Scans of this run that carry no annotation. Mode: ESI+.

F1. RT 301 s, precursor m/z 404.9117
m/z 116.070 ... 30 | 157.005 ... 25 | 159.115 ... 32 | 174.071 ... 38 | 180.099 ... 30 | 194.905 ... 26 | 230.140 ... 100 | 231.140 ... 38 | 246.126 ... 29 | 253.198 ... 34 | 258.054 ... 30 | 269.068 ... 34 | 271.008 ... 28 | 287.189 ... 30 | 287.222 ... 26 | 301.059 ... 30 | 328.006 ... 35 | 359.009 ... 26

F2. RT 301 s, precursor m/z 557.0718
m/z 111.016 ... 16 | 120.081 ... 15 | 137.849 ... 13 | 146.022 ... 20 | 209.092 ... 13 | 226.000 ... 14 | 247.088 ... 13 | 265.095 ... 100 | 265.132 ... 15 | 266.091 ... 22 | 277.103 ... 14 | 293.097 ... 41 | 294.087 ... 30 | 295.128 ... 12 | 357.367 ... 18 | 386.138 ... 13 | 473.462 ... 13 | 522.297 ... 16

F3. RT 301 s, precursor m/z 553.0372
m/z 103.052 ... 34 | 119.907 ... 32 | 121.062 ... 27 | 128.054 ... 24 | 130.066 ... 34 | 132.081 ... 53 | 136.072 ... 30 | 156.943 ... 26 | 173.104 ... 34 | 214.080 ... 46 | 216.275 ... 26 | 265.093 ... 100 | 269.124 ... 25 | 293.093 ... 41 | 312.169 ... 33 | 327.181 ... 25 | 352.153 ... 31 | 365.148 ... 25

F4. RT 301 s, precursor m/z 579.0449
m/z 117.097 ... 42 | 188.070 ... 39 | 205.102 ... 37 | 229.105 ... 45 | 238.085 ... 35 | 248.113 ... 38 | 306.746 ... 34 | 315.070 ... 34 | 323.226 ... 33 | 333.091 ... 39 | 334.086 ... 47 | 375.150 ... 38 | 386.150 ... 53 | 415.151 ... 39 | 422.167 ... 44 | 432.152 ... 100 | 451.134 ... 33 | 541.089 ... 37

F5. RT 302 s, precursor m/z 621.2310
m/z 110.037 ... 68 | 224.999 ... 68 | 265.087 ... 67 | 292.825 ... 62 | 304.050 ... 61 | 319.124 ... 62 | 321.125 ... 71 | 351.272 ... 100 | 371.230 ... 70 | 373.244 ... 72 | 430.794 ... 72 | 477.907 ... 70 | 504.315 ... 64 | 547.013 ... 70 | 573.157 ... 78 | 582.313 ... 59 | 600.302 ... 59 | 600.940 ... 61

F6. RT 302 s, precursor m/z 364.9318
m/z 165.005 ... 49 | 212.006 ... 56 | 215.071 ... 46 | 235.015 ... 100 | 238.024 ... 46 | 247.993 ... 45 | 248.972 ... 48 | 249.032 ... 44 | 259.745 ... 43 | 263.005 ... 93 | 264.022 ... 46 | 275.981 ... 43 | 291.010 ... 64 | 294.022 ... 46 | 306.018 ... 73 | 308.028 ... 44 | 333.001 ... 51 | 335.011 ... 46

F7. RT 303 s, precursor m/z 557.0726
m/z 117.099 ... 49 | 121.062 ... 38 | 149.834 ... 40 | 156.079 ... 35 | 226.938 ... 38 | 251.175 ... 51 | 265.093 ... 88 | 266.099 ... 100 | 293.085 ... 50 | 345.151 ... 38 | 358.972 ... 45 | 372.210 ... 39 | 376.037 ... 39 | 398.961 ... 39 | 406.803 ... 37 | 462.736 ... 44 | 477.111 ... 39 | 494.924 ... 34

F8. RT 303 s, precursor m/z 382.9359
m/z 234.003 ... 27 | 235.010 ... 24 | 260.204 ... 17 | 263.015 ... 24 | 263.996 ... 18 | 265.007 ... 27 | 271.031 ... 21 | 271.063 ... 21 | 277.026 ... 21 | 291.006 ... 27 | 305.016 ... 25 | 306.028 ... 100 | 307.034 ... 29 | 308.026 ... 33 | 317.995 ... 27 | 321.047 ... 22 | 333.021 ... 58 | 335.010 ... 29

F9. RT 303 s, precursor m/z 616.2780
m/z 121.062 ... 67 | 131.067 ... 78 | 133.087 ... 82 | 155.962 ... 80 | 158.059 ... 65 | 187.089 ... 59 | 197.076 ... 90 | 233.183 ... 71 | 247.289 ... 73 | 359.881 ... 84 | 385.861 ... 90 | 417.010 ... 69 | 432.916 ... 65 | 445.256 ... 67 | 470.189 ... 67 | 482.215 ... 86 | 483.483 ... 100 | 490.497 ... 69

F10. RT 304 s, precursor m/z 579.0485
m/z 184.068 ... 28 | 189.059 ... 32 | 218.100 ... 34 | 233.080 ... 34 | 244.306 ... 34 | 248.105 ... 57 | 249.112 ... 43 | 260.111 ... 59 | 271.155 ... 34 | 275.122 ... 38 | 291.155 ... 29 | 342.995 ... 27 | 346.154 ... 37 | 385.126 ... 27 | 390.122 ... 28 | 422.144 ... 49 | 450.143 ... 100 | 451.150 ... 27

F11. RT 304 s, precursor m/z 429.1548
m/z 110.110 ... 100 | 121.023 ... 66 | 145.109 ... 90 | 186.045 ... 63 | 200.990 ... 68 | 229.967 ... 94 | 232.855 ... 73 | 233.110 ... 71 | 257.115 ... 82 | 259.094 ... 82 | 273.978 ... 58 | 301.985 ... 89 | 302.145 ... 79 | 351.970 ... 68 | 367.991 ... 85 | 368.992 ... 63 | 387.236 ... 66 | 388.241 ... 76

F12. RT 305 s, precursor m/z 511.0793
m/z 116.059 ... 35 | 121.063 ... 44 | 130.064 ... 49 | 131.069 ... 34 | 144.083 ... 74 | 145.084 ... 31 | 146.099 ... 33 | 154.061 ... 33 | 169.076 ... 61 | 171.091 ... 100 | 195.053 ... 30 | 197.064 ... 33 | 259.121 ... 30 | 299.111 ... 52 | 328.144 ... 43 | 334.151 ... 49 | 357.119 ... 36 | 412.960 ... 33

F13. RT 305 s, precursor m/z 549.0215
m/z 132.088 ... 94 | 133.982 ... 77 | 158.956 ... 60 | 175.034 ... 69 | 265.120 ... 83 | 279.144 ... 69 | 306.178 ... 81 | 322.050 ... 71 | 331.103 ... 62 | 369.432 ... 73 | 376.917 ... 77 | 385.228 ... 62 | 405.688 ... 75 | 406.021 ... 69 | 429.099 ... 81 | 436.980 ... 100 | 523.098 ... 62 | 545.947 ... 63

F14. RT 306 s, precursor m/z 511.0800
m/z 102.871 ... 44 | 116.085 ... 52 | 121.064 ... 100 | 130.063 ... 69 | 136.080 ... 51 | 144.076 ... 42 | 153.987 ... 52 | 154.059 ... 46 | 158.069 ... 55 | 171.090 ... 71 | 176.062 ... 43 | 187.089 ... 80 | 188.084 ... 42 | 229.159 ... 44 | 249.073 ... 44 | 274.149 ... 43 | 334.145 ... 48 | 419.033 ... 49

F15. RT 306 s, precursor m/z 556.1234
m/z 130.071 ... 43 | 176.097 ... 40 | 217.094 ... 32 | 219.112 ... 30 | 234.127 ... 35 | 235.115 ... 32 | 246.122 ... 35 | 249.862 ... 37 | 265.096 ... 100 | 288.133 ... 60 | 289.139 ... 27 | 293.101 ... 40 | 294.097 ... 30 | 307.095 ... 38 | 319.220 ... 35 | 370.067 ... 31 | 409.212 ... 40 | 442.481 ... 44

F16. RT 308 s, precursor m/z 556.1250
m/z 146.099 ... 28 | 158.099 ... 26 | 160.076 ... 31 | 173.927 ... 34 | 176.110 ... 28 | 191.116 ... 40 | 217.101 ... 96 | 234.120 ... 68 | 246.129 ... 26 | 265.099 ... 100 | 287.340 ... 32 | 288.132 ... 62 | 289.138 ... 62 | 293.098 ... 28 | 363.204 ... 30 | 392.216 ... 27 | 450.108 ... 27 | 515.311 ... 28

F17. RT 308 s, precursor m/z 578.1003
m/z 152.059 ... 46 | 181.059 ... 35 | 188.076 ... 34 | 209.884 ... 40 | 213.092 ... 37 | 213.113 ... 37 | 220.928 ... 38 | 238.090 ... 33 | 243.100 ... 33 | 251.138 ... 46 | 268.109 ... 54 | 329.128 ... 45 | 333.078 ... 34 | 356.145 ... 37 | 371.167 ... 40 | 420.191 ... 38 | 431.201 ... 100 | 432.208 ... 76

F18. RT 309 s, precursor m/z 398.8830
m/z 158.848 ... 29 | 194.911 ... 26 | 219.982 ... 22 | 269.996 ... 24 | 274.950 ... 23 | 283.122 ... 20 | 286.199 ... 27 | 294.933 ... 24 | 296.991 ... 29 | 297.070 ... 26 | 298.960 ... 23 | 301.139 ... 33 | 324.860 ... 26 | 324.967 ... 29 | 341.987 ... 100 | 368.965 ... 26 | 379.309 ... 24 | 396.362 ... 28

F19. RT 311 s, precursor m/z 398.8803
m/z 95.050 ... 28 | 121.065 ... 34 | 165.017 ... 100 | 165.130 ... 31 | 175.144 ... 29 | 183.022 ... 34 | 203.915 ... 32 | 229.029 ... 29 | 234.984 ... 28 | 244.020 ... 39 | 253.030 ... 32 | 255.137 ... 52 | 281.049 ... 26 | 339.992 ... 37 | 340.978 ... 28 | 377.110 ... 24 | 379.061 ... 25 | 391.117 ... 29

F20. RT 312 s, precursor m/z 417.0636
m/z 157.030 ... 72 | 164.032 ... 70 | 191.002 ... 58 | 230.018 ... 64 | 243.110 ... 54 | 284.004 ... 67 | 304.981 ... 57 | 312.989 ... 59 | 314.980 ... 65 | 327.001 ... 64 | 338.188 ... 64 | 339.977 ... 62 | 341.983 ... 64 | 343.962 ... 100 | 354.992 ... 64 | 375.127 ... 71 | 383.994 ... 64 | 402.172 ... 55

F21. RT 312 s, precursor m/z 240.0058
m/z 107.049 ... 56 | 114.996 ... 60 | 124.967 ... 44 | 129.070 ... 44 | 132.995 ... 42 | 133.025 ... 44 | 139.022 ... 51 | 148.026 ... 73 | 157.031 ... 100 | 161.005 ... 55 | 165.020 ... 75 | 166.038 ... 43 | 168.022 ... 42 | 177.032 ... 64 | 178.041 ... 42 | 179.003 ... 45 | 191.003 ... 41 | 213.123 ... 41

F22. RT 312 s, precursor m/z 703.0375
m/z 161.000 ... 18 | 165.019 ... 30 | 165.051 ... 21 | 239.046 ... 18 | 285.076 ... 49 | 286.075 ... 19 | 313.052 ... 18 | 341.139 ... 100 | 342.139 ... 29 | 363.119 ... 87 | 364.122 ... 49 | 379.080 ... 31 | 415.100 ... 34 | 593.109 ... 19 | 595.078 ... 24 | 649.164 ... 29 | 669.155 ... 21 | 681.158 ... 34

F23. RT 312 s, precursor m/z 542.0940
m/z 121.065 ... 36 | 122.072 ... 38 | 130.066 ... 77 | 132.080 ... 100 | 150.805 ... 31 | 157.047 ... 39 | 236.101 ... 37 | 251.132 ... 44 | 260.104 ... 44 | 262.124 ... 31 | 263.124 ... 35 | 303.031 ... 34 | 305.124 ... 45 | 308.048 ... 36 | 309.044 ... 35 | 329.992 ... 36 | 429.156 ... 40 | 442.217 ... 31

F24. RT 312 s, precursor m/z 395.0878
m/z 143.069 ... 40 | 144.047 ... 41 | 144.080 ... 46 | 165.020 ... 32 | 168.092 ... 48 | 169.074 ... 45 | 185.107 ... 44 | 204.840 ... 31 | 209.109 ... 35 | 211.028 ... 37 | 211.080 ... 34 | 212.099 ... 40 | 239.089 ... 39 | 242.084 ... 31 | 254.133 ... 100 | 254.165 ... 38 | 255.136 ... 49 | 282.127 ... 35

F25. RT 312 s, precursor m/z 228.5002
m/z 107.047 ... 40 | 108.048 ... 38 | 149.131 ... 41 | 160.988 ... 28 | 166.032 ... 33 | 168.033 ... 67 | 170.093 ... 39 | 183.090 ... 47 | 185.107 ... 100 | 210.135 ... 29 | 216.979 ... 42 | 226.159 ... 41

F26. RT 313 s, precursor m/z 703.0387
m/z 165.019 ... 65 | 286.078 ... 55 | 337.237 ... 35 | 341.137 ... 43 | 342.145 ... 35 | 351.123 ... 35 | 363.119 ... 100 | 380.084 ... 37 | 399.069 ... 32 | 400.474 ... 49 | 428.081 ... 34 | 433.098 ... 35 | 434.123 ... 35 | 487.064 ... 42 | 527.144 ... 48 | 562.114 ... 34 | 607.148 ... 41 | 663.164 ... 35

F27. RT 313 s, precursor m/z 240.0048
m/z 107.046 ... 50 | 114.989 ... 41 | 138.022 ... 43 | 139.117 ... 41 | 141.950 ... 56 | 146.998 ... 41 | 148.028 ... 100 | 151.013 ... 42 | 153.955 ... 41 | 159.019 ... 47 | 165.023 ... 86 | 172.040 ... 44 | 174.792 ... 47 | 183.027 ... 43 | 198.039 ... 47 | 199.023 ... 45 | 216.983 ... 77 | 234.991 ... 60

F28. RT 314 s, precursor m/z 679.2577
m/z 101.891 ... 63 | 139.070 ... 69 | 213.013 ... 65 | 214.861 ... 65 | 293.899 ... 76 | 302.886 ... 98 | 307.168 ... 100 | 314.050 ... 63 | 331.172 ... 65 | 341.107 ... 83 | 363.132 ... 67 | 478.817 ... 83 | 518.248 ... 72 | 519.776 ... 85 | 537.152 ... 65 | 559.202 ... 74 | 607.413 ... 69 | 667.511 ... 69

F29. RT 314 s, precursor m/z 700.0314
m/z 121.065 ... 24 | 162.091 ... 19 | 165.016 ... 71 | 179.027 ... 20 | 205.976 ... 20 | 284.131 ... 24 | 325.747 ... 32 | 341.143 ... 31 | 342.142 ... 32 | 355.181 ... 20 | 363.124 ... 100 | 364.115 ... 30 | 385.095 ... 23 | 415.096 ... 34 | 509.275 ... 20 | 571.082 ... 22 | 610.070 ... 26 | 696.459 ... 27

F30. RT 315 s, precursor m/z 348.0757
m/z 118.068 ... 11 | 129.054 ... 10 | 131.067 ... 10 | 134.062 ... 11 | 158.060 ... 11 | 162.091 ... 10 | 169.121 ... 10 | 173.045 ... 20 | 176.072 ... 11 | 190.050 ... 25 | 191.058 ... 18 | 204.066 ... 19 | 205.072 ... 100 | 206.079 ... 76 | 218.084 ... 15 | 230.118 ... 13 | 290.139 ... 44 | 318.020 ... 14

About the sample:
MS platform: maXis
Preparation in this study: Compounds diluted from 10 mM DMSO stock to 10 µM in methanol; Kinetex C18 column, 7 min water-acetonitrile gradient with 0.1% formic acid; maXis qTOF, positive ESI, data-dependent MS/MS.
Sample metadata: run type: standard; method: Bruker maXis qTOF, positive ESI, C18 reversed phase LC-MS/MS; material: natural product library compound MLS001158986
Dataset: NIH Natural Products Library
